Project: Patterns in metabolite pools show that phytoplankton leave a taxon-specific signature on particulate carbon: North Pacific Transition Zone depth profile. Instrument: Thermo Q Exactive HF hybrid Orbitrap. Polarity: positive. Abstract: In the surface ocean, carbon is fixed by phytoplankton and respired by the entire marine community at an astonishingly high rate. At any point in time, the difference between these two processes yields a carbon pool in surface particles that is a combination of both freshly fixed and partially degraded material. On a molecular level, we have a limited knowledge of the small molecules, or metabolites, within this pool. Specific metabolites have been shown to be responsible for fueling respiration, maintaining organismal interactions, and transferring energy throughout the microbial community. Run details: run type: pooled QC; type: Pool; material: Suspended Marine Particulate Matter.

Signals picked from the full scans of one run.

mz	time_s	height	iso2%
194.093	200	3.7e4	-
226.180	200	3.6e4	-
384.221	201	9.4e4	-
128.071	201	7.5e4	-
150.078	201	4.7e4	-
488.844	201	3.9e4	-
290.106	201	3.7e4	-
172.097	202	3.6e4	-
313.044	202	3.6e4	-
381.239	202	3.4e4	-
152.118	202	3.1e4	-
154.086	202	3.1e4	-
118.061	202	3.1e4	-
165.139	203	3.2e4	-
259.132	204	5.8e4	-
60.082	204	3.7e4	-
193.002	205	4.3e4	-
227.546	205	2.9e4	-
243.137	206	4.2e4	-
299.161	206	3.3e4	-
128.954	207	6.8e4	-
225.087	207	4.2e4	-
131.163	207	3.8e4	-
210.124	207	3.5e4	-
283.165	207	3.2e4	-
328.202	207	3.1e4	-
222.149	208	3.7e4	-
284.295	208	3.1e4	-
111.075	209	3.1e4	-
256.264	209	3.0e4	-
155.107	209	3.1e4	-
121.076	211	3.0e4	-
286.213	211	3.0e4	-
203.139	212	2.0e5	-
195.124	212	4.5e4	-
339.264	212	4.2e4	-
176.093	212	3.9e4	-
463.197	212	3.8e4	-
261.160	212	3.4e4	-
174.106	212	3.0e4	-
